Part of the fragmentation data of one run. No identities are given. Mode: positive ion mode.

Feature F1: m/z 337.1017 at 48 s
tall, above 33% of base peak: 337.1031	247.9364 | medium, 8-33%: 301.9390	277.2296	225.7923	321.3210	335.3277

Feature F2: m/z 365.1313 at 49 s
tall, above 33% of base peak: 365.1343 | medium, 8-33%: 325.2036	320.9642	325.7602	322.1349	345.2146	233.0818	210.8980	306.0720	209.1500	281.0503	339.2021	211.7805	285.2804

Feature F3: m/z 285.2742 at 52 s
tall, above 33% of base peak: 265.2400	163.0815	139.1094	193.2005	229.2210	104.0744	89.1001	283.1469	176.9341	203.0529	149.1315	243.2301	260.0276

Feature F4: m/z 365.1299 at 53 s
tall, above 33% of base peak: 103.8735	239.2330	223.0881	141.0221	350.2741	302.3546	297.0552	157.0358	185.0524	233.0701	347.0630	112.1503	292.8814	197.0121

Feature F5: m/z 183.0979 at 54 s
tall, above 33% of base peak: 141.9602	183.0986	143.9610	97.9696	140.9630	156.1374	115.9400	131.9730	109.0670	159.9650	99.9296	123.0804	167.0321	113.9661

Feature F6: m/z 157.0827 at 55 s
tall, above 33% of base peak: 93.2216	137.0372	116.9774

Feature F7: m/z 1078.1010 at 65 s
tall, above 33% of base peak: 157.0835	766.9183 | medium, 8-33%: 703.1456	880.7345	945.0038	546.9131	870.5571	744.2089	781.7670	450.0508	526.7156	156.9386	584.6495 | short, below 8%: 350.1402

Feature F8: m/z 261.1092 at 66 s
tall, above 33% of base peak: 261.1085	201.9370	190.0212	127.1118	217.9925	196.9311 | medium, 8-33%: 139.9606	215.0258	223.0614	136.9255 | short, below 8%: 203.7967

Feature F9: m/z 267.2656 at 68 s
tall, above 33% of base peak: 265.1392	115.0308	163.0177	123.0449	155.0739	265.0711	250.1446	130.0138	158.8993	141.0527	157.0855	177.0107	229.2087

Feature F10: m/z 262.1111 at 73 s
tall, above 33% of base peak: 131.9820	219.9449	209.1531	189.0400

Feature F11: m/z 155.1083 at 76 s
tall, above 33% of base peak: 113.9665	153.0457	109.0752

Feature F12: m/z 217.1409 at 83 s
tall, above 33% of base peak: 174.0286	215.1950	109.0795	200.9849	186.9688	197.0232

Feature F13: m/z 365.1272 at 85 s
tall, above 33% of base peak: 331.2765	260.0884	341.2474	329.6953	167.0629	258.7836	252.1730	313.2594	363.0915	219.1134	253.0429	276.8621	308.2281	363.2357

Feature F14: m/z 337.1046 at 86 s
tall, above 33% of base peak: 337.1056 | medium, 8-33%: 280.9671	295.1985	295.3387	297.9337	281.8352 | short, below 8%: 335.1784

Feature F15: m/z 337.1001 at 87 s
tall, above 33% of base peak: 337.1008 | medium, 8-33%: 314.1581	262.9948	143.9991	185.1090	320.3050	312.1117	244.9848	264.8896	204.0607	266.8986	323.2040	147.9790	205.1197

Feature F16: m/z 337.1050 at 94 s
tall, above 33% of base peak: 337.1045 | medium, 8-33%: 237.2546	335.1474	264.0484	244.9279	335.2371	205.8990	203.1039	75.9997	299.8679	157.0832	331.3092	247.0475	183.0919

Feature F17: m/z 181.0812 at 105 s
tall, above 33% of base peak: 141.9560	156.1366	138.8934	159.9660	114.9305	139.9604	97.9687	101.1189 | medium, 8-33%: 145.9282	137.1630	171.9890

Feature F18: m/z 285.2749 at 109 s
tall, above 33% of base peak: 285.2783	103.0758 | medium, 8-33%: 87.9241	181.1606	275.0800	225.1351	117.0980	219.1930	229.2149	250.0819	95.0834	177.1645	215.1950	137.1281

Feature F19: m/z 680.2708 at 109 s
tall, above 33% of base peak: 365.1311	476.4928	532.1743	613.4373	242.9880 | medium, 8-33%: 409.4167	586.8312	651.5609	374.9709	453.2610	664.8525	337.1023	441.3526	339.2063

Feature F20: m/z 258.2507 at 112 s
tall, above 33% of base peak: 140.1160	215.0345	103.0738	224.1596	132.0942	131.9707	234.9303	221.0002	211.9837

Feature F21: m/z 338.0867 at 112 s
tall, above 33% of base peak: 294.2352	183.1000	141.1167	224.1268	270.8971	243.8669	219.9776	244.9435	151.0261	307.3134	323.2259	299.2891	332.8616	315.1435

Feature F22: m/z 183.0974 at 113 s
tall, above 33% of base peak: 183.0980	141.9581	159.9643 | medium, 8-33%: 126.9703	85.9273	139.9533	113.9598	119.0139	156.1391	181.0767	97.9675	100.9268	114.9540	181.1176

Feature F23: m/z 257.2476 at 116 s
tall, above 33% of base peak: 239.1438	255.2261	111.0779	255.1180	97.0694	125.9856	208.1787	237.1750

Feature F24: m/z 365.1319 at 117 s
tall, above 33% of base peak: 365.1350 | medium, 8-33%: 312.1790	188.9253	234.8815	339.7858	200.9680	331.0919	181.0883	230.1138	269.9839	322.2819	346.0515	243.0904	338.1478

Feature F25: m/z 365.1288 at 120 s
tall, above 33% of base peak: 365.1338 | medium, 8-33%: 101.0589	360.0070	106.0389	224.9468	262.0790	231.9742	229.1123	307.2504	214.1392	253.9396	357.2367	283.0595	227.1523

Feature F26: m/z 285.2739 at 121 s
tall, above 33% of base peak: 285.2766	239.2390	89.0568	141.9904 | medium, 8-33%: 107.0847	113.9957	203.1406	142.0734	265.1393	275.0864	243.7672

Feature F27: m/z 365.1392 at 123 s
tall, above 33% of base peak: 365.1343 | medium, 8-33%: 183.0858	283.0629	163.0748	169.0211	330.2773	75.0224	171.0767	279.7741	292.1560	300.9301	274.9313	103.1363	187.1048

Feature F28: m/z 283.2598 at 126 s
tall, above 33% of base peak: 247.1296	147.1231	163.0736	201.1850	238.1656	237.2236	153.1269	156.1041	281.1305	262.7172	246.8626 | medium, 8-33%: 149.8370	188.2280

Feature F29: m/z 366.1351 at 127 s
tall, above 33% of base peak: 213.1296	305.2439	256.9009	294.0027	142.9334	268.9543	363.2353	177.8750	254.0251 | medium, 8-33%: 269.8592

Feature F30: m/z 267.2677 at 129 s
tall, above 33% of base peak: 265.1458	109.1043	209.0323	186.1287	147.0677

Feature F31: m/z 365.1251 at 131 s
tall, above 33% of base peak: 283.0868	231.1538	282.9696	363.2323	251.2007	342.0903	344.8939 | medium, 8-33%: 249.8021	359.9850	211.9578

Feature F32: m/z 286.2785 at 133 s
tall, above 33% of base peak: 141.9194	228.9077	202.0021	201.2079	284.3035	247.0976	210.8955 | medium, 8-33%: 195.1031

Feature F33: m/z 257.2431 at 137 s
tall, above 33% of base peak: 257.2451	105.0696 | medium, 8-33%: 167.1426	226.0228	117.0922	195.0584	127.0309	215.1948	201.1767	221.1479	190.9632	213.9092	109.1043	129.0896

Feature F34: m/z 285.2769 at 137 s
tall, above 33% of base peak: 285.2792	243.2408	283.1633 | medium, 8-33%: 244.9931	248.2375	267.0256	268.0185	283.2538	219.2135	276.3059	162.0257	247.2382	283.0997

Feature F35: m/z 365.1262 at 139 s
tall, above 33% of base peak: 167.0756	303.0919	345.2408	363.2317	223.0552	126.0100	310.9420	362.8069

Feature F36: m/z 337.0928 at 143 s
tall, above 33% of base peak: 98.9729	316.9019	305.2373	125.9654	303.3070	148.1245 | medium, 8-33%: 329.0993

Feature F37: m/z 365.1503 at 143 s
tall, above 33% of base peak: 296.2529	307.9766	328.2693	297.3124	316.3494	317.1925	320.1878	303.9174	362.0266	304.8098 | medium, 8-33%: 308.3784

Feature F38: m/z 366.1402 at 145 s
tall, above 33% of base peak: 167.0757	366.1439	296.2014	204.9147	154.9798	136.8485	158.9295	361.9394	98.0326	341.0157	311.1527 | medium, 8-33%: 250.2738

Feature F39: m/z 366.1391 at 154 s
tall, above 33% of base peak: 366.1422	236.7978	281.9388	250.0723	364.2377 | medium, 8-33%: 294.0404	192.8713	194.1144	153.0925	299.2062	161.9902	285.2706	311.0298	175.0672

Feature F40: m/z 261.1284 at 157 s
tall, above 33% of base peak: 246.0848	219.0339	160.9079	150.1004	200.0717	180.9035	250.0094	123.0803	195.9518	228.0231	118.0930	161.0114	259.1936	241.0187

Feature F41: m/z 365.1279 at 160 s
tall, above 33% of base peak: 136.9883	344.9970	344.1731	363.1978	313.2524	225.0484	287.0451	253.9715	363.1561	358.9393	362.0002 | medium, 8-33%: 317.7245

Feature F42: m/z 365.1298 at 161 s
tall, above 33% of base peak: 326.0374	272.9385	363.1713	225.2426	304.0493	323.2223	255.8623	229.1275	204.8607	109.0711 | medium, 8-33%: 276.7165

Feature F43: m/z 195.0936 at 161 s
tall, above 33% of base peak: 121.1033	137.0559	135.0501	172.9694	193.0816

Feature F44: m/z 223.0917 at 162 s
tall, above 33% of base peak: 223.0947 | medium, 8-33%: 165.0854	210.9563	221.0761	204.0440	157.9526	195.0419	200.9709	97.9913	107.0827	105.0289	182.1157	183.9575	187.0696

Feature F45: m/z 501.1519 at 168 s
tall, above 33% of base peak: 501.1553 | medium, 8-33%: 137.0677	343.0482	346.9929	321.0186	223.0972	203.0332	381.0662	417.1901	176.0247	282.0597	232.0201	445.0530	320.1384

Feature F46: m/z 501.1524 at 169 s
tall, above 33% of base peak: 501.1594 | medium, 8-33%: 355.0476	303.1411	138.0646	293.1100	432.1400	325.0898	374.0779	360.3553	202.9057	117.9310	346.1520	455.3022	283.1439

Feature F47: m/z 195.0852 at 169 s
tall, above 33% of base peak: 195.0888 | medium, 8-33%: 138.0646	151.0410	139.0744	154.9727	133.0500	137.0608	123.0408	97.1088	110.0714

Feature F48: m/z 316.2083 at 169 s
tall, above 33% of base peak: 149.0573	93.0316	137.0258	239.1441	263.1001	179.0294	102.0882	227.1018	251.0810	274.0746	183.1272	195.0644	178.1012	107.0890

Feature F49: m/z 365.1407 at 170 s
tall, above 33% of base peak: 209.0442	271.0941	251.9680	251.1220	137.0635	194.1010	327.7256	351.1132	191.2058	350.2150	334.1379	269.1216	343.0742	304.1678

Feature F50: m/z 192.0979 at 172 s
tall, above 33% of base peak: 150.0909	107.9598	107.0765	95.0989	106.0656	158.0800	138.9803	134.0573	159.1629	182.0779 | medium, 8-33%: 105.9569	123.0605	108.0880

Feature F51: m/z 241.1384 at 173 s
tall, above 33% of base peak: 241.1383	110.8933 | medium, 8-33%: 128.9449	183.0999	225.1290	233.7420	239.1244	163.0712	121.0945	123.0428	190.1775	227.9480	239.3007 | short, below 8%: 207.1316

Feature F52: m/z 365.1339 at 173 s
tall, above 33% of base peak: 365.1339 | medium, 8-33%: 362.6859	356.9923	185.0875	297.1202	363.1722	248.9625	122.9832	171.0976	275.1460	205.0344	265.7652	136.0743	347.1444

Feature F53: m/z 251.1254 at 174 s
tall, above 33% of base peak: 251.1268 | medium, 8-33%: 232.0832	111.9859	184.9548	145.0688	104.0460	219.0574	249.0945	157.0707 | short, below 8%: 193.0815	178.0982

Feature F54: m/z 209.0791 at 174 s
tall, above 33% of base peak: 209.0815	109.0524	149.0950	193.1147	207.0916	173.1265 | medium, 8-33%: 202.0585	143.0359	149.0634	207.1403	95.0096	167.0140	185.9740

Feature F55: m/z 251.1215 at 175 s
tall, above 33% of base peak: 251.1252 | medium, 8-33%: 115.9550	208.1268	195.1030	205.1313	188.9362	230.1590	232.0744	203.0670	235.1316	98.9749	110.9772	219.0574	178.8960

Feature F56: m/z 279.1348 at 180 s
tall, above 33% of base peak: 120.0803 | medium, 8-33%: 231.1050	176.0403	166.1252	181.0802	153.0900	277.1006	132.0598	200.0012	122.0293	165.0980	260.1686	263.1273	225.1021

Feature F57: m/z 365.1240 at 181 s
tall, above 33% of base peak: 96.0953	331.1787	231.0598	357.1090	274.0280	208.9834	193.0871	201.0724	167.0706	295.1713	347.1186	353.1070	285.7550	219.1399

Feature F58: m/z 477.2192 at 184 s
tall, above 33% of base peak: 279.1091	251.0305	263.1406	301.0999	458.2628	265.1495	297.1481	225.0995	175.0780	262.1439	475.1388	329.1214	459.2902	365.1392

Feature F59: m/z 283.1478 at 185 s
tall, above 33% of base peak: 281.1292	115.0759	129.0898	251.0882	147.1138	151.0091	231.1206	193.0624	171.0614	202.1069	265.1352	270.0757	135.1173	139.0697

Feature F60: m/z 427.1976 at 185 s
tall, above 33% of base peak: 282.1399	177.0614	289.0453	425.2948	425.1787	415.4074	213.1069	228.0956	240.1269	384.0794	130.0504	238.0864	265.1365	167.0708

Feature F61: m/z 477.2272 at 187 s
tall, above 33% of base peak: 477.2279	212.0852	401.6812 | medium, 8-33%: 327.1599	394.1535	216.1246	315.1260	263.1341	282.0997	429.2936	439.1479	277.9331	475.1039	332.9308

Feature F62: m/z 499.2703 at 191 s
tall, above 33% of base peak: 293.0483	181.0546	393.0753	274.1104	261.0717	326.1309	143.0240	151.0554	199.0651	212.0793	384.2077	219.0870	285.1095	291.1332

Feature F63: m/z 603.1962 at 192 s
tall, above 33% of base peak: 603.2050	365.1346	596.7905	567.3142	482.1660	526.6920	281.1039	243.9474	119.0443	325.1320	548.1976	337.0978	513.1318	240.0801

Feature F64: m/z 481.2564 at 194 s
tall, above 33% of base peak: 481.2585	181.0471	227.0172	267.1100	360.1429	303.1299	140.0404	273.1125	123.0096	182.0509	155.0069	343.0917	355.1480 | medium, 8-33%: 265.1392

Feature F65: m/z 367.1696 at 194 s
tall, above 33% of base peak: 365.1328 | medium, 8-33%: 242.9722	259.7224	349.0752	243.0963	347.1071	307.1456	195.0249	281.1272	311.0964	189.1248	247.0472	139.0858	161.0946

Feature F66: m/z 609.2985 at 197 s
tall, above 33% of base peak: 609.3049	267.1618 | medium, 8-33%: 325.1903	438.1520	303.0441	268.1625	320.9831	550.2467	258.1377	297.1722	591.3683	283.1037	168.1815	419.2295

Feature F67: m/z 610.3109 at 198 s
tall, above 33% of base peak: 610.3127	607.1542	365.1333 | medium, 8-33%: 303.0543	468.0590	558.5602	607.9146	177.0535	607.8459	233.0947	260.0824	216.0341	607.1880	373.1852

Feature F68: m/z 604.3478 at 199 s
tall, above 33% of base peak: 604.3416	588.3334	201.0840	278.0694	369.2240	243.0815	437.2317	321.1364	489.1016	499.2737	291.1200	495.1595	576.5784	285.0460

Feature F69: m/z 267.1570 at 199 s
tall, above 33% of base peak: 267.1576	265.1413 | medium, 8-33%: 249.1153	250.1306	160.0408	103.9771	129.0695	161.1304	247.1042	209.1133	173.0587	189.1143	265.1075	239.1102

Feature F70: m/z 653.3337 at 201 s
tall, above 33% of base peak: 653.3339 | medium, 8-33%: 353.1935	249.1577	366.0107	621.6435	463.1971	521.5213	181.0430	571.6614	607.1541	186.9826	534.1786	507.6111	520.6989

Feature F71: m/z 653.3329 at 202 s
tall, above 33% of base peak: 653.3354 | medium, 8-33%: 475.6722	353.1857	519.1373	367.2001	135.0617	410.1702	385.8285	645.8833	325.1898	379.1721	327.1057	483.1679	338.0966

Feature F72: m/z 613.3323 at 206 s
tall, above 33% of base peak: 603.2021	137.1025	268.1653	283.1167	353.1557	611.3267	527.2590	362.9211	490.0786	594.4789	610.3061	137.0606	309.0710	295.1509

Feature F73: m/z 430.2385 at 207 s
tall, above 33% of base peak: 430.2425	341.1226	267.1576 | medium, 8-33%: 360.1584	268.1490	107.0889	327.1561	96.9106	109.0670	336.0940	411.2068	320.0561	216.1252	261.0781

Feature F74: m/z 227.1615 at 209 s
tall, above 33% of base peak: 127.1143	209.1519	123.0763	153.0954	197.0935 | medium, 8-33%: 167.0813	149.1306	95.0817	111.0844	159.1182	225.1416	191.1417	225.1147	106.0700

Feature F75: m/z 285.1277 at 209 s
tall, above 33% of base peak: 285.1305	134.0415	127.1098	266.1587	283.1642	207.1007	236.9303	257.0965 | medium, 8-33%: 185.1232	139.1426	195.0923	215.1050	98.9732	136.9607

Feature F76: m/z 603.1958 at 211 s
tall, above 33% of base peak: 238.0865	494.9204	545.5599	593.2138	462.4523	133.0914	382.0772	519.6868	493.1552	341.2333	290.0546	151.0336	558.6544	600.2989

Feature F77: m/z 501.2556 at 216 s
tall, above 33% of base peak: 501.2542	499.1942 | medium, 8-33%: 367.2068	306.0167	496.2665	498.2466	337.1017	479.7917	263.0693	329.0993	240.1512	289.1092	193.0815	261.1070

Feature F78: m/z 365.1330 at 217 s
tall, above 33% of base peak: 365.1363 | medium, 8-33%: 363.1823	363.2204	311.1773	356.3758	222.1169	295.1644	290.1422	217.1028	275.2020	292.1697 | short, below 8%: 132.9947	151.0773	327.1270

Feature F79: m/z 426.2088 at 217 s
tall, above 33% of base peak: 426.2149 | medium, 8-33%: 415.2198	423.2139	416.2238	282.1996	363.1977	415.7366	352.7816	167.0757	275.1459	153.9705	211.0948 | short, below 8%: 149.9541	193.0842

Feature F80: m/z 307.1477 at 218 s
tall, above 33% of base peak: 263.0721	166.0890	251.1464	273.8891	212.1050	305.1392	120.0780	200.0770	289.1324	191.0345	209.1068	222.1492	249.1035	212.9639

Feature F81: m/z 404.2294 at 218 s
tall, above 33% of base peak: 360.1614	133.0932	351.0822	298.1705	285.1610	89.0586	329.1934	331.1709	395.2189	393.7101	397.7249	108.0755	395.7328	404.2320

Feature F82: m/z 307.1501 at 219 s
tall, above 33% of base peak: 307.1486 | medium, 8-33%: 305.1218	129.0644	265.1452	289.1965	305.1542	98.9748	233.7445	185.9790	287.1152	161.0110	121.0767	152.9543	165.0466

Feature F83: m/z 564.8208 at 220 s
tall, above 33% of base peak: 136.0763	325.1064	561.7708	441.1299	309.1681	287.1557	393.2163	357.1382	556.8145	301.1851	335.1706	562.3276	112.0425	207.0510

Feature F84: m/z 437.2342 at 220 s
tall, above 33% of base peak: 437.2345	426.2470 | medium, 8-33%: 296.1601	340.6848	210.1093	353.1141	328.0310	421.2112	283.1933	426.7464	417.2298	434.7566	393.7182	418.1531

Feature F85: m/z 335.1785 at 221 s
tall, above 33% of base peak: 335.1826	333.1750	222.0841	303.2304	333.1513	99.0421	112.9906	145.0543	217.1202	183.0782	200.9790	127.9950	197.9572 | medium, 8-33%: 255.9193

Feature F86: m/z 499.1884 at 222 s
tall, above 33% of base peak: 499.1949 | medium, 8-33%: 151.0384	219.9805	496.1957	185.0824	152.0453	86.0474	381.7266	314.1065	395.1379	483.8593	497.1772	360.1471	107.0868

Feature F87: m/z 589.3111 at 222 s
tall, above 33% of base peak: 589.3136	587.3308	586.8179 | medium, 8-33%: 583.1630	539.3751	578.8069	586.5083	205.0516	411.2108	457.1807	365.1561	495.1854	108.0633	429.1696

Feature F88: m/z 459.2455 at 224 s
tall, above 33% of base peak: 459.2500 | medium, 8-33%: 234.0865	318.1646	340.1821	372.1050	369.1125	274.1631	423.2567	296.1418	307.6729	111.0485	367.1611	457.5510	457.1449

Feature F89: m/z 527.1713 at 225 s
tall, above 33% of base peak: 181.0497 | medium, 8-33%: 492.2530	112.9421	199.0549	343.1014	153.0582	441.0890	397.2096	326.1127	409.0944	161.0947	470.1403	525.2973	130.0320

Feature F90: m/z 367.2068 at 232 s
tall, above 33% of base peak: 367.2076	365.1363	183.1484 | medium, 8-33%: 365.1943	251.1221	350.2885	231.0988	225.1139	115.9184	212.8652	293.1339	175.1065	365.0128	123.9518

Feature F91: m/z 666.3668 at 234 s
tall, above 33% of base peak: 666.3650	650.2122	343.1031	593.6395	209.0726	282.8856	423.1992	380.0639	383.2173 | medium, 8-33%: 323.1435	389.2332	586.6961	365.1387	514.2102

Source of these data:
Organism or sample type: Homo sapiens
Acquired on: maXis
Preparation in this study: Moist swabs (50% ethanol), extracted in ethanol-water (1:1); reverse-phase C18 LC, ESI positive, Bruker maXis Impact MS/MS.
Extract: ethanol-water (1:1)
Material: skin swab
Clinical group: healthy
Method: electrospray ionization (positive), C18 reverse phase, maXis Impact
Title: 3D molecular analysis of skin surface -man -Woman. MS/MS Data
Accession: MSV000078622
